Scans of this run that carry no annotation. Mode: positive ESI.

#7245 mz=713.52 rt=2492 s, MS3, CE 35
275.3574 8
331.3945 7
402.1907 27
403.2480 7
419.3278 78
434.4077 33
435.4708 7
521.5685 7
533.6904 6
537.3910 12
554.4587 21
565.2927 18
566.4589 7
582.4507 36
600.4811 100
654.4894 11
678.5076 49
696.4579 15

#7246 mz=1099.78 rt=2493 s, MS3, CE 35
844.0764 41
901.4231 63
944.6309 24
959.8286 22
986.2063 38
1007.2473 29
1010.1011 21
1041.1345 43
1049.7029 31
1050.9519 23
1054.1071 38
1054.9038 21
1060.9802 27
1064.4978 35
1072.5005 23
1079.1704 100
1080.6108 29
1083.4426 24

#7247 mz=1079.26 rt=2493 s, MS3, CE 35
853.2251 69
957.9573 21
999.5397 18
1032.1055 6
1046.2917 12
1050.6201 76
1054.5835 100

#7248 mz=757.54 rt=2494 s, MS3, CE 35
470.4943 21
494.4618 9
522.7941 11
526.4193 10
531.6221 9
565.3571 7
643.9789 7
661.0294 9
675.0176 8
691.2803 34
692.6780 8
697.1016 100
697.9833 10
702.8571 23
703.6871 32
743.2863 18
745.4439 39
746.7321 12

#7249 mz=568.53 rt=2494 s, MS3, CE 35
201.6683 7
303.3698 27
359.8922 15
376.9925 5
482.2007 8
484.3741 13
518.9256 36
523.2486 100
532.2686 28

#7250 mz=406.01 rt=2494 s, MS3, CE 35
233.1379 98
234.2610 10
261.0414 100
262.1400 12
295.2504 7
326.5089 11
340.2678 15
340.9860 6
349.3629 28
350.1213 4
357.7740 9
360.1368 14
382.7399 9
383.5466 8
396.9479 23

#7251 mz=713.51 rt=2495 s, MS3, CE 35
235.3292 20
401.8903 27
419.4048 63
420.3271 9
430.4362 11
434.4758 80
451.3054 9
520.2194 10
537.3409 16
550.3934 13
565.2250 21
582.3882 43
600.5070 100
601.5237 29
654.3940 15
678.5247 79
696.6202 28
697.3663 12

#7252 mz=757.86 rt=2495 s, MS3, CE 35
432.2369 6
470.1906 20
484.9955 9
498.7697 4
527.6974 5
540.4149 6
605.5414 4
630.4499 9
669.0408 14
670.2254 7
690.9105 9
696.9938 100
697.7864 38
703.0737 4
711.6657 4
737.1615 11
745.2560 28
746.5043 6

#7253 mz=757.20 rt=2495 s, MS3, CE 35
310.2933 10
531.9833 11
587.4383 11
591.2044 17
605.0510 26
653.2336 14
654.8867 9
669.2370 12
684.9095 14
690.8806 13
691.6714 17
697.0005 100
697.6880 38
698.3027 12
703.3057 15
708.0450 14
739.8121 9
746.0439 19

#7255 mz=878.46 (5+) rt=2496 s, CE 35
831.8587 9
837.7625 4
846.1865 4
855.1808 27
861.0042 4
997.9990 5
1018.3243 7
1022.7783 100
1023.9626 4
1044.1632 4
1068.7755 50
1907.8348 8
1913.2634 10
1946.9779 8
1967.0100 5
1982.2272 18
1992.8185 5
1997.2633 3

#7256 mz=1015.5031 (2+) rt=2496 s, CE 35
853.6033 18
872.8191 8
881.6149 12
904.9520 19
910.6368 10
913.7672 17
974.7874 11
983.2535 8
983.9005 100
1495.7328 12
1615.7303 35
1616.7548 25
1928.8688 9
1954.8904 12
1982.1702 26
1986.1589 11
1990.9664 8
1995.1512 10

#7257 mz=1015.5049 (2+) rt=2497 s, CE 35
415.2999 13
853.4813 13
872.5145 8
881.6304 13
904.5105 14
913.6528 13
959.1282 10
974.7107 8
983.5494 100
997.5828 10
1222.5975 9
1495.7429 16
1551.7302 10
1615.7152 52
1705.7791 13
1841.8953 7
1971.4286 13
1990.8383 16

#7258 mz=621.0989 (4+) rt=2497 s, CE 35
571.8454 100
762.0750 58
1938.8505 4
1966.3234 4
1967.2240 3

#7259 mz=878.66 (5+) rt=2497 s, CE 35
300.1404 5
855.2269 36
997.9565 6
1018.2165 6
1022.8276 100
1044.0708 10
1068.8448 50
1940.4133 29
1945.6306 5
1972.7634 4
1973.6010 9
1979.9358 4
1982.0455 26
1987.9543 15
1989.1285 17
1990.2029 7
1991.8954 5
1997.0013 9

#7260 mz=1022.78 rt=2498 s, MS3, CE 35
828.7367 14
879.9885 17
894.0980 13
912.0465 23
915.0494 22
947.3414 15
956.8771 14
961.6431 12
965.9019 100
973.5906 24
980.7434 17
986.2560 14
987.4668 26
988.6667 18
989.3311 19
994.1304 18
1002.5864 17
1004.9927 36

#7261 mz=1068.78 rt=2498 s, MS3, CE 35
496.5656 31
570.9810 14
774.3790 8
807.4260 28
880.4629 91
889.8771 87
896.1256 35
912.3052 19
918.1940 84
930.2911 65
950.5933 11
987.6062 65
988.2729 100
1025.4603 19

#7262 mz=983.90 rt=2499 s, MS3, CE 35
415.1887 20
535.1951 19
701.9037 48
731.1685 30
753.4949 19
767.9910 22
812.9998 19
821.5776 72
825.4937 37
837.1062 18
855.1884 27
864.1597 63
873.0427 67
881.4379 43
882.1903 52
927.4314 100
961.9580 24
965.6453 33

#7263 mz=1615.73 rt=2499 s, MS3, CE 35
636.5621 10
653.5701 13
981.7377 9
1076.9917 12
1155.5244 5
1203.8044 6
1386.6177 8
1487.4969 9
1489.5208 9
1502.6974 11
1515.8936 5
1535.2316 9
1551.9323 100
1561.3389 22
1562.4353 7
1579.8846 4
1580.9572 17
1598.0076 16

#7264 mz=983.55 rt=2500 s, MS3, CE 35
325.2683 50
395.3076 16
415.1288 22
422.4678 18
466.0293 14
678.7868 23
700.3884 27
750.2623 17
759.0179 17
769.0780 25
821.9250 48
863.6047 22
867.7904 16
873.1284 32
881.6801 49
927.3279 100
954.3374 19
960.6716 16

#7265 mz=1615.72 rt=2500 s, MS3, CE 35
604.1935 5
892.2969 12
896.5563 8
1017.9181 5
1019.4347 4
1025.3910 8
1043.6512 5
1291.3901 6
1387.8378 9
1401.5933 5
1425.7367 5
1517.4874 11
1522.0654 7
1551.5944 100
1552.2284 4
1587.6617 10
1597.6376 8
1599.1987 5

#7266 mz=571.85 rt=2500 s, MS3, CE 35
199.0799 20
326.1772 17
387.9031 9
392.2377 6
437.3658 8
446.3267 15
453.1852 10
455.0786 31
456.2905 24
458.1266 17
459.5783 100
492.6011 75
494.1148 29
538.3007 10
543.0671 16
544.8647 22
546.0992 11
562.9197 11

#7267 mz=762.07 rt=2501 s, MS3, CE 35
315.7191 23
374.9728 34
390.3497 31
440.8801 15
515.6080 14
517.9188 35
598.5639 69
605.3262 38
629.4453 15
680.7084 76
729.6070 100
730.2802 91
735.7633 7
737.8442 68
744.7722 14

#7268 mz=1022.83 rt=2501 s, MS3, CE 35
327.5444 25
496.6580 28
560.8910 44
710.0819 45
861.5059 12
866.7875 62
881.2765 22
956.1086 16
966.0858 100
987.7729 31
995.0247 18
997.8872 50
1001.2999 40

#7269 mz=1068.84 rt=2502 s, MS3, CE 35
372.8139 100
401.1112 9
418.4933 15
419.8828 10
794.7262 15
812.6476 50
953.3932 51
957.2006 57
965.8982 57
975.5946 77
987.5150 36
993.2458 6
1001.5699 11
1013.5349 11
1031.5414 26
1051.8196 22
1063.5408 26

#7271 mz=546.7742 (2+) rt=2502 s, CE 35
187.9981 7
205.1313 10
415.2375 54
416.2338 3
529.0793 8
537.8254 4
660.3219 6
678.3581 100
679.3889 5
748.3656 5
876.4793 11
888.4933 48
889.4678 9

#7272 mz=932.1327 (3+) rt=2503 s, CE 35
848.6418 5
854.4757 18
857.8040 6
884.4872 10
889.6688 11
893.8729 100
896.3629 5
899.9759 99
906.6426 8
983.5169 32
984.6308 14
1203.9023 5
1266.7429 11
1325.0864 11
1936.1884 5
1960.9099 9
1982.2996 13
1996.3010 26

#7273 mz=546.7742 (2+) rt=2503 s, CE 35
188.0669 8
205.0262 12
342.1281 4
415.2521 70
416.3346 17
444.6425 5
529.1262 8
538.1035 13
660.3763 4
678.3447 100
679.4205 29
748.3641 5
870.5601 4
876.4622 12
877.5063 6
888.4695 60
889.5725 19

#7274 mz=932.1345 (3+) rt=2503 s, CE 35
854.4941 12
889.5987 10
890.3661 6
893.9519 100
895.5994 7
899.3931 5
900.0356 70
906.8242 5
983.5718 27
984.5784 12
1261.2926 6
1267.0123 6
1885.9203 30
1963.6321 12
1965.8997 7
1966.8217 70
1984.4474 35
1989.7546 15

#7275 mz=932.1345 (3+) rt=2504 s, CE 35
740.1230 7
839.2556 8
848.3055 6
854.4907 13
855.4330 7
889.5421 11
893.7663 93
895.7564 7
899.8090 100
983.5793 33
984.5881 7
1260.4829 8
1266.8995 10
1275.9625 6
1324.8373 12
1925.5935 11
1961.8630 8
1989.9254 8

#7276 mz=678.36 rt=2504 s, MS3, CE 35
309.2931 4
327.3297 4
417.3442 9
428.1279 5
440.1442 5
458.2046 8
462.3987 37
476.4444 4
532.0923 4
577.4260 7
616.2403 11
624.4805 5
625.3522 4
634.4255 11
642.3195 33
643.5428 5
650.4576 4
660.3393 100

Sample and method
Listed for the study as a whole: food metagenome, blank sample
Instrument: LTQ-FT (Thermo Fisher Scientific)
Sample: organism: food metagenome; food: Liquid milk
Dataset: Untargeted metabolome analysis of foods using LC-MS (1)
